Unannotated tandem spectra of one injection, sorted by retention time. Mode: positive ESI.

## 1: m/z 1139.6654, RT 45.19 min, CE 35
1010.550 50
1081.567 999
1082.594 62
1121.563 356
1122.692 33

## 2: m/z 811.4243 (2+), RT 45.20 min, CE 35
308.254 31
665.877 90
666.587 68
679.794 256
680.665 317
722.624 123
727.675 48
736.597 999
737.523 213
788.102 166
789.063 44
793.277 87
801.778 69
994.447 34
1065.569 70
1066.559 38
1164.590 162
1165.501 94
1166.597 34
1221.566 70
1222.647 46

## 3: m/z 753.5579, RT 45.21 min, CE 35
221.224 304
399.199 242
413.197 324
427.158 246
428.040 245
475.054 254
497.572 352
525.808 234
591.129 267
623.561 379
625.534 351
634.698 365
637.570 327
640.455 271
660.981 282
675.297 308
687.463 244
699.539 712
717.072 562
735.175 999
735.835 663
739.330 664

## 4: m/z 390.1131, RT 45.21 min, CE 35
134.930 119
137.183 868
138.130 131
153.108 266
164.010 228
165.045 559
166.169 135
214.235 145
264.261 125
267.952 116
297.817 204
307.897 932
322.019 359
333.382 124
348.779 226
353.224 180
354.775 145
371.290 533
372.220 999
374.900 314
375.932 282
381.394 464

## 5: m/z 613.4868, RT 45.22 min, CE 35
315.343 59
333.226 84
335.275 103
337.138 116
341.254 56
355.302 69
399.417 67
448.096 286
451.356 81
477.347 87
487.332 70
489.487 118
503.004 69
517.442 73
521.451 490
529.465 88
531.502 64
539.451 294
557.396 121
559.537 66
577.416 98
595.384 999

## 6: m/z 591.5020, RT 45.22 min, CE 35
261.302 309
279.258 43
313.364 761
317.222 188
335.212 583
368.964 32
443.030 68
443.946 31
573.397 999
575.122 92
576.006 110
577.148 54

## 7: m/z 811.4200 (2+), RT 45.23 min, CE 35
308.146 31
665.824 56
666.435 66
679.815 260
680.521 278
722.435 80
723.216 74
736.590 999
737.519 170
788.133 181
789.038 51
793.224 67
794.072 34
801.423 36
802.136 58
1065.518 74
1066.547 44
1164.587 154
1165.581 109
1166.566 31
1221.621 70
1222.617 41

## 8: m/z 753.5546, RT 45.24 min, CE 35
321.293 239
365.153 207
372.182 258
377.186 191
405.353 599
419.249 213
485.206 402
553.529 480
573.096 312
602.151 257
618.744 184
633.408 222
675.545 231
678.830 435
680.114 256
681.619 184
699.463 601
717.227 999
723.365 186
735.031 650
735.636 663
736.286 238

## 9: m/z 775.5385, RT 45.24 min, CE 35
335.395 66
339.324 78
432.180 67
461.442 114
463.304 56
469.510 54
477.723 54
537.429 54
611.404 64
613.518 999
625.620 68
637.219 77
659.020 82
677.317 47
687.087 93
697.457 56
700.753 54
701.787 222
703.314 109
721.443 114
739.480 198
757.338 604

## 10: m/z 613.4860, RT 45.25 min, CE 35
333.357 74
335.315 109
337.311 120
355.209 50
448.317 151
451.343 73
475.481 56
477.439 69
485.420 58
488.745 68
489.442 121
491.377 59
501.366 51
503.403 221
517.469 74
521.419 385
529.392 57
539.426 255
543.527 82
557.483 83
577.461 72
595.415 999

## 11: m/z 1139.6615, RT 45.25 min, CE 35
1010.585 42
1053.573 37
1081.595 999
1082.567 103
1121.598 361
1122.626 53

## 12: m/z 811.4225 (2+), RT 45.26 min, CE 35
665.789 103
666.575 119
680.059 742
681.022 128
722.666 218
727.923 102
736.338 999
737.057 863
737.971 72
788.145 325
789.127 72
793.077 98
794.010 78
801.707 103
994.486 52
1065.523 118
1066.547 76
1164.579 266
1165.575 156
1166.608 61
1221.658 116
1222.610 79

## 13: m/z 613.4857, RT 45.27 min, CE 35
323.318 49
333.395 55
335.265 109
337.297 119
448.312 136
449.420 43
451.312 43
461.403 48
475.380 52
489.482 69
491.399 43
501.403 58
503.485 180
515.399 61
517.388 54
521.406 399
529.426 75
539.409 174
543.456 105
557.557 85
577.589 60
595.408 999

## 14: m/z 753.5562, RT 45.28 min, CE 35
311.337 107
313.354 160
360.322 118
373.250 105
475.244 110
477.386 209
489.983 97
495.593 136
501.315 461
530.350 133
553.343 228
603.318 159
612.248 126
659.325 129
675.318 440
698.678 107
717.403 441
721.292 153
733.158 160
734.499 120
735.133 999
736.307 386

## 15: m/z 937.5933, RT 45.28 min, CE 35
347.147 46
497.397 97
519.386 55
659.409 906
660.409 68
681.393 999
682.386 103
775.643 144

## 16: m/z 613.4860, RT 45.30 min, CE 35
317.297 48
327.313 54
335.259 81
337.399 107
448.266 125
449.431 47
451.404 56
475.373 58
489.476 120
503.386 223
515.480 52
517.446 56
521.503 456
529.421 71
531.363 46
539.482 281
543.447 80
557.458 65
559.437 47
571.535 44
577.492 78
595.532 999

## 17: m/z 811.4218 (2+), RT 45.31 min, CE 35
665.787 76
666.504 80
680.124 512
680.961 99
722.626 127
727.949 52
736.576 999
737.487 146
787.879 87
788.585 112
793.197 77
794.085 49
801.967 56
994.412 31
1065.552 68
1066.658 45
1164.507 171
1165.572 93
1166.563 35
1221.606 55
1222.642 44

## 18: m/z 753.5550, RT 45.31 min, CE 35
251.138 58
297.259 55
405.211 101
423.104 33
431.373 34
461.393 43
473.201 43
478.967 56
497.285 88
501.103 45
573.394 51
591.303 50
609.631 31
612.324 63
619.475 58
638.232 64
662.148 58
675.075 93
717.400 95
720.863 34
735.294 999
736.112 77

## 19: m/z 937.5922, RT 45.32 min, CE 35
405.184 35
497.404 101
519.285 104
659.400 999
660.469 68
681.360 864
682.453 111
775.529 171
776.596 43

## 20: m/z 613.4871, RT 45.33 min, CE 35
259.197 60
333.343 52
335.333 107
337.291 90
355.419 64
423.481 42
448.291 71
449.384 41
451.402 40
475.468 54
489.474 82
491.303 49
503.447 205
515.384 52
517.342 74
521.492 342
529.391 82
539.410 260
543.460 64
557.350 81
577.576 77
595.435 999

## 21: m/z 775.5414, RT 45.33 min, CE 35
369.415 32
423.247 32
461.476 123
497.204 53
503.414 49
595.395 35
611.454 103
612.939 152
613.632 999
625.622 43
688.001 49
693.745 33
697.425 64
701.724 133
721.611 85
739.477 197
756.491 75
757.373 370

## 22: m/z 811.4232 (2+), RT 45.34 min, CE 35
308.259 52
665.764 146
666.544 118
680.091 813
681.005 234
722.710 225
723.617 60
728.235 89
736.283 987
737.056 999
788.081 335
788.903 69
793.168 179
793.973 71
801.717 99
994.504 71
1065.423 128
1066.486 55
1164.583 301
1165.595 187
1221.558 111
1222.581 72

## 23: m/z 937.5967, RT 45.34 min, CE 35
405.195 37
497.293 77
519.306 59
659.404 837
660.364 79
681.344 999
682.387 105
775.544 132

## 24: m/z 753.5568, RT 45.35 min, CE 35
313.363 214
341.182 179
351.421 157
375.342 196
387.206 240
405.164 260
461.429 176
477.368 168
479.392 179
485.411 194
504.739 184
547.083 161
591.282 444
612.432 326
614.940 345
657.474 184
671.351 184
675.306 472
699.417 501
717.438 248
735.385 999
736.587 290

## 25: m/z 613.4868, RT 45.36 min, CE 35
241.252 46
259.177 50
333.351 60
335.239 87
337.369 112
355.346 45
409.425 46
449.346 49
475.386 63
489.384 105
491.366 56
503.417 206
515.428 54
517.407 63
521.352 469
529.478 71
539.430 301
543.327 59
557.477 84
559.441 53
577.421 62
595.422 999

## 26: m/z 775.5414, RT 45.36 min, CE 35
335.226 58
479.354 41
613.526 999
655.480 42
679.486 43
695.254 33
697.268 73
701.873 30
703.464 45
721.413 116
739.532 144
757.226 463

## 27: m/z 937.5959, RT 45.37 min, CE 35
405.141 40
497.374 136
519.026 31
519.631 36
659.359 840
660.443 84
681.329 999
682.439 96
775.470 150

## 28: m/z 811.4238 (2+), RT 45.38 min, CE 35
665.814 75
666.468 66
680.109 450
681.006 99
722.654 107
723.595 39
727.724 44
736.588 999
737.590 159
788.119 176
788.999 58
793.639 70
801.656 50
994.522 33
1065.500 73
1066.581 44
1164.542 140
1165.608 97
1221.553 62

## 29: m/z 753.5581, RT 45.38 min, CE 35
304.729 82
313.382 169
321.374 153
477.099 176
479.284 133
484.817 117
489.818 83
497.278 104
553.805 174
573.509 106
612.656 84
633.324 115
641.597 77
657.599 130
666.521 76
675.139 322
675.828 112
699.361 296
722.577 100
724.986 78
735.293 999
736.368 185

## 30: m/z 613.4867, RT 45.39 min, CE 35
259.216 57
323.320 51
333.359 47
335.379 145
337.351 91
355.350 60
383.423 47
448.223 75
475.369 56
489.441 116
503.471 228
515.442 71
517.538 85
521.402 479
529.354 73
531.397 48
539.539 262
543.548 121
557.501 104
559.396 57
577.492 105
595.466 999

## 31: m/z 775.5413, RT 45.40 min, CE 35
479.385 33
611.598 82
613.444 999
675.015 47
679.531 97
697.486 81
701.995 42
703.503 64
721.404 146
739.495 273
756.854 167
757.592 230

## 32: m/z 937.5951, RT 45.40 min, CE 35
405.140 48
497.387 81
519.219 67
659.412 804
660.531 90
681.365 999
682.282 95
775.541 121

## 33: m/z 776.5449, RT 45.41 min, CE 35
281.108 373
298.824 81
340.984 157
355.165 301
370.980 171
429.071 270
444.996 187
488.364 333
502.730 494
512.066 80
565.347 105
613.482 631
614.520 999
635.311 176
698.446 135
701.803 127
703.057 98
722.398 186
739.560 117
740.472 874
757.729 367
758.391 485

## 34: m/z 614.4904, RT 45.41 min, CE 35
261.289 46
333.362 66
337.406 103
341.297 52
449.309 60
489.303 127
503.454 211
504.429 71
515.390 58
517.467 52
521.463 478
522.465 210
529.382 72
531.504 46
539.454 338
540.475 87
543.421 83
557.504 95
559.700 49
577.528 90
595.451 999
596.554 440

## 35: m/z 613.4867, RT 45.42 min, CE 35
283.267 43
297.301 45
317.321 45
323.351 51
335.307 94
337.307 112
351.379 46
355.310 51
397.453 43
448.302 93
475.424 82
477.354 46
489.327 121
503.463 231
517.400 60
521.381 404
529.388 61
531.542 45
539.518 287
557.429 96
577.476 121
595.424 999

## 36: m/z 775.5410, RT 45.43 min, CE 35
335.329 61
387.464 58
405.155 47
423.329 33
479.107 56
497.152 30
595.537 65
613.544 999
627.479 39
637.476 38
655.655 38
679.474 78
687.710 40
697.201 56
701.906 74
703.628 54
721.526 113
738.610 41
739.387 245
753.326 37
757.496 347

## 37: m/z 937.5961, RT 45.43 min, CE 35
497.396 47
519.290 85
659.399 759
660.486 69
681.351 999
682.348 70
775.675 120

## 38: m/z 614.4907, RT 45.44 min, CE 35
333.382 59
335.214 115
337.314 106
355.425 55
475.417 63
477.477 51
489.407 125
503.353 240
504.409 79
515.446 58
517.423 53
521.410 450
522.563 150
529.320 69
531.361 60
539.432 269
540.494 109
543.582 80
557.515 65
577.485 89
595.403 999
596.437 364

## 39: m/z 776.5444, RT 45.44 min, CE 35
267.105 155
281.111 394
325.160 84
341.188 115
355.054 173
370.976 207
429.042 228
444.399 84
445.094 258
488.402 356
503.017 489
518.842 164
611.573 82
613.496 739
614.633 999
668.527 85
702.836 104
703.562 110
722.181 155
739.885 306
740.674 566
758.341 789

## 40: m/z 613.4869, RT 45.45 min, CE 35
241.288 52
317.372 48
333.301 47
335.275 144
337.354 130
395.255 47
397.462 62
448.206 56
475.297 68
489.423 99
491.395 48
503.426 189
515.418 68
517.483 62
521.423 484
529.343 58
539.571 194
543.434 107
557.468 79
559.560 55
577.510 70
595.413 999

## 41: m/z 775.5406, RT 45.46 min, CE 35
335.287 53
369.207 45
387.383 52
405.258 79
461.307 73
479.336 87
486.561 39
543.633 42
595.526 40
611.477 53
612.877 122
613.519 999
629.657 45
645.373 62
655.455 53
679.369 41
697.473 100
701.764 150
703.705 84
721.552 183
739.491 361
757.363 540

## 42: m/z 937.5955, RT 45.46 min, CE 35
405.266 37
497.394 80
519.378 62
659.407 828
660.429 94
681.383 999
682.468 115
775.567 72

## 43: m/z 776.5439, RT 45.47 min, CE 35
267.073 126
281.193 377
341.158 138
355.105 131
370.940 188
429.084 278
445.026 79
488.215 336
502.846 366
612.880 80
613.704 448
614.591 999
635.330 71
656.901 134
702.214 273
704.601 85
724.807 81
739.454 120
740.446 580
754.071 74
757.590 232
758.466 562

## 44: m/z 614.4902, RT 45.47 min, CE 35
185.223 52
299.290 55
315.260 53
335.297 149
337.417 108
355.333 60
475.328 55
489.346 99
503.440 211
504.419 82
515.472 60
517.536 64
521.453 509
522.514 206
529.383 87
539.398 283
540.485 123
543.413 56
557.262 113
577.536 97
595.478 999
596.467 492

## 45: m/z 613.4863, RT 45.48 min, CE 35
213.204 43
313.156 44
315.240 46
323.219 44
333.260 90
335.318 101
337.286 141
437.384 50
447.314 60
461.335 50
475.459 58
477.305 48
489.340 135
503.422 286
517.477 54
521.557 489
529.433 81
539.441 227
543.490 115
557.591 66
577.390 64
595.516 999

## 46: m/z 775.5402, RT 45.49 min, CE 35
335.350 33
443.363 32
461.372 65
479.339 44
497.255 48
595.433 38
611.515 76
613.010 101
613.624 999
637.457 42
645.416 39
655.618 36
679.556 37
685.727 36
697.341 99
703.548 55
721.506 184
739.645 213
757.286 469

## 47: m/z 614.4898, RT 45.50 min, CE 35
227.156 57
313.364 52
327.353 48
333.373 89
335.350 99
355.391 53
475.409 57
489.386 88
503.459 155
504.497 100
515.395 55
517.445 56
521.474 499
522.444 190
529.439 78
539.466 222
540.532 101
543.445 76
557.435 70
577.507 72
595.438 999
596.416 366

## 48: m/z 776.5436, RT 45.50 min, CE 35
267.174 101
281.113 322
341.029 113
355.043 191
370.954 147
428.808 217
445.153 115
470.740 88
488.354 400
502.835 281
518.970 96
612.826 148
613.519 521
614.475 999
617.972 98
680.503 88
698.035 125
702.076 261
739.929 243
740.542 470
757.459 189
758.443 501

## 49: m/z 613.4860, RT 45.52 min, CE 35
317.373 56
323.286 44
333.293 53
335.319 89
337.298 100
355.436 46
369.431 46
448.376 55
451.313 60
475.358 65
489.367 138
503.480 206
515.446 47
517.336 79
521.486 436
529.395 81
539.530 273
543.472 92
557.384 53
559.526 53
577.439 87
595.395 999

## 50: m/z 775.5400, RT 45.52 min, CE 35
335.232 45
351.377 31
369.246 38
387.044 50
405.082 86
479.415 51
497.442 48
595.593 39
611.435 127
612.961 120
613.619 999
637.421 68
655.387 48
679.514 41
697.441 83
701.998 73
703.340 96
721.541 139
739.432 249
757.228 639

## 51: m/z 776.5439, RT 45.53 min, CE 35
281.133 322
341.101 106
355.151 107
371.013 204
429.076 238
444.708 78
479.332 76
488.285 364
503.005 275
518.534 65
612.510 139
613.614 999
614.662 986
697.476 88
698.332 63
701.742 121
721.370 111
722.569 99
739.734 265
740.620 557
757.619 249
758.452 402

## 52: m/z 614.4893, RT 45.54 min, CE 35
241.200 58
333.261 87
335.218 115
337.332 111
475.307 74
485.320 60
489.319 133
503.325 234
504.430 92
515.393 74
517.578 67
521.451 520
522.438 255
529.379 96
539.449 308
540.528 122
543.267 80
557.463 88
571.354 59
577.422 116
595.470 999
596.485 548

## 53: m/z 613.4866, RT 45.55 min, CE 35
213.191 39
259.299 40
327.264 45
333.387 63
335.340 121
337.294 130
351.258 36
355.266 36
447.407 42
475.329 57
489.393 115
491.463 36
501.261 42
503.404 203
517.357 36
521.447 468
529.470 61
539.491 258
543.486 50
557.438 94
577.526 116
595.451 999

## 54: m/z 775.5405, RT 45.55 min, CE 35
335.175 34
405.215 39
461.340 33
595.457 34
611.617 66
613.458 999
637.601 37
655.445 56
679.398 42
697.210 97
703.487 76
721.437 185
739.478 183
757.338 465

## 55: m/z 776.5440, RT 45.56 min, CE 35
266.984 54
281.194 183
341.274 81
354.946 77
371.046 138
405.121 96
429.171 186
445.023 74
488.352 158
497.310 60
503.068 154
518.392 52
612.574 74
613.477 897
614.552 999
701.949 107
721.500 90
722.492 117
739.269 149
740.367 390
757.537 275
758.322 231

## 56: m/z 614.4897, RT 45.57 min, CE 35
333.293 75
335.228 144
337.348 142
355.383 59
369.289 68
383.211 58
475.383 59
489.412 110
503.406 220
504.423 91
515.413 58
517.434 76
521.461 462
522.451 209
529.396 81
539.456 273
540.575 133
543.367 64
557.348 105
577.512 101
595.474 999
596.434 484

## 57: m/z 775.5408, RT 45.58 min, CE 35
335.236 67
405.302 39
461.307 34
479.360 57
529.404 32
595.332 36
611.554 68
613.519 999
655.275 30
679.506 70
697.327 70
703.567 48
721.453 171
739.320 177
756.786 73
757.446 361

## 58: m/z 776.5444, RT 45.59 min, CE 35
280.986 111
296.885 54
341.204 98
355.055 122
371.304 75
429.007 105
444.914 58
488.284 122
502.862 257
595.548 45
596.550 46
611.258 46
613.464 999
614.584 566
701.814 87
702.474 46
704.525 53
721.593 108
739.426 162
740.496 352
757.268 163
758.356 249

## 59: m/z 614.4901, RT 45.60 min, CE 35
333.227 73
335.257 64
337.299 80
341.416 50
383.403 63
437.420 47
475.439 70
489.431 106
503.412 204
504.464 70
517.316 70
521.468 496
522.469 234
529.460 84
539.321 254
540.517 129
543.416 56
544.554 51
557.442 46
577.448 59
595.419 999
596.520 431

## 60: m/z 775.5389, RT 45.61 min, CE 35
405.344 39
443.373 36
461.326 46
479.198 54
521.481 43
595.421 38
611.480 44
613.480 999
679.339 64
697.490 66
703.256 30
721.565 157
739.508 214
756.776 52
757.509 428

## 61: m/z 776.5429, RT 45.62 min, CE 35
267.112 38
281.140 70
335.131 36
341.046 38
355.121 45
488.470 92
502.971 114
521.645 39
553.875 38
611.568 69
613.472 999
614.522 664
637.282 43
680.590 35
702.926 40
721.558 83
722.552 97
739.471 114
740.481 160
753.296 45
757.416 178
758.511 151

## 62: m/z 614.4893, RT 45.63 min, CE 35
241.131 70
281.240 54
335.375 106
337.244 114
351.304 61
489.514 97
501.346 54
503.430 280
504.393 107
515.388 58
517.533 61
521.459 555
522.526 272
539.456 286
540.497 162
543.407 108
557.377 89
558.481 70
559.560 64
577.479 105
595.458 999
596.460 668

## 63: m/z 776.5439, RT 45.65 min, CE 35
281.174 91
428.962 49
444.792 59
488.326 150
502.838 63
531.217 35
611.549 47
613.465 999
614.516 599
617.422 35
645.269 46
655.551 35
656.413 45
680.447 56
698.371 46
704.547 42
721.770 38
722.549 75
739.419 161
740.404 250
757.410 153
758.393 232

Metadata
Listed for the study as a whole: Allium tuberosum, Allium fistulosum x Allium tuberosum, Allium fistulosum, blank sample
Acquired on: LTQ-FT (Thermo Fisher Scientific)
This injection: cultivar: Kinumidori; tissue: leaf; organism: Allium tuberosum
Data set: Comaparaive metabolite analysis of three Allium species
